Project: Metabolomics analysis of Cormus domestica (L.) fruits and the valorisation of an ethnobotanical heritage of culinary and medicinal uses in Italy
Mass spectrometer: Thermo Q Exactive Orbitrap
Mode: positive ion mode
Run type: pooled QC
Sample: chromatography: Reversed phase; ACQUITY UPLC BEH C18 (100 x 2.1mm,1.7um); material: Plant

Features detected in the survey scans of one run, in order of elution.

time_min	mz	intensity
0.44	694.6798	1.8e6
0.44	880.5741	1.7e6
0.44	796.6134	1.7e6
0.44	630.6890	1.5e6
0.44	878.5761	1.4e6
0.44	378.8038	1.3e6
0.44	696.6778	1.3e6
0.44	266.1596	1.3e6
0.44	964.5350	1.1e6
0.44	962.5361	1.0e6
0.44	510.7830	1.0e6
0.45	262.0685	1.9e6
0.45	265.1116	1.2e6
0.45	181.9614	5.0e6
0.45	208.9721	3.5e6
0.46	90.0548	9.9e6
0.46	309.0580	8.1e6
0.46	133.0605	6.6e6
0.46	159.0052	3.9e6
0.46	217.0109	3.2e6
0.46	164.1279	2.1e6
0.46	147.0761	8.9e6
0.46	175.1187	6.0e6
0.46	387.1471	5.6e6
0.46	385.1314	4.1e6
0.46	122.0809	3.9e6
0.46	455.1156	3.6e6
0.46	235.0210	2.7e6
0.46	397.0741	2.5e6
0.46	288.1287	2.4e6
0.46	189.0158	2.1e6
0.46	203.0316	2.1e6
0.46	191.0311	1.8e6
0.46	237.0367	1.0e6
0.47	98.9840	9.1e6
0.47	86.0599	7.4e6
0.47	270.1179	6.3e6
0.47	272.1335	4.3e6
0.47	277.0316	2.8e6
0.47	705.1843	1.9e6
0.47	247.0574	7.5e6
0.47	252.1074	6.7e6
0.47	265.0916	5.6e6
0.47	291.1070	5.4e6
0.47	149.0265	4.0e6
0.47	308.1054	3.7e6
0.47	102.0548	3.2e6
0.47	282.1180	3.2e6
0.47	309.1288	3.2e6
0.47	427.1442	3.1e6
0.47	451.1441	3.1e6
0.47	365.1651	2.7e6
0.47	345.0579	2.5e6
0.47	132.0652	2.5e6
0.47	230.0736	2.4e6
0.47	295.1132	2.4e6
0.47	277.0909	2.3e6
0.47	100.0755	2.1e6
0.47	243.1185	1.9e6
0.47	84.0442	1.9e6
0.47	353.0840	1.7e6
0.47	430.1551	1.7e6
0.47	184.0733	1.5e6
0.47	469.1553	1.4e6
0.47	150.0759	1.3e6
0.47	177.0868	1.3e6
0.47	275.1123	1.2e6
0.47	264.1076	1.1e6
0.47	74.0235	1.0e6
0.48	507.1916	7.0e6
0.48	286.0918	5.3e6
0.48	328.1057	4.2e6
0.48	293.0630	4.1e6
0.48	649.2180	4.0e6
0.48	129.0654	3.9e6
0.48	194.1019	2.2e6
0.48	432.1708	2.1e6
0.48	273.0966	2.1e6
0.48	260.0527	1.5e6
0.48	200.0632	1.2e6
0.48	110.0599	8.5e6
0.48	487.1652	6.4e6
0.48	187.0600	5.8e6
0.48	190.1435	5.4e6
0.48	201.0754	2.4e6
0.48	161.0916	1.9e6
0.48	157.0605	1.6e6
0.48	113.0706	1.3e6
0.49	296.1337	8.0e6
0.49	211.0597	7.5e6
0.49	255.0971	6.8e6
0.49	191.1023	6.1e6
0.49	169.0492	6.0e6
0.49	123.0550	5.7e6
0.49	193.0492	5.6e6
0.49	144.0653	5.5e6
0.49	236.1124	3.4e6
0.49	135.0438	2.7e6
0.49	171.0761	2.7e6
0.49	327.1283	2.5e6
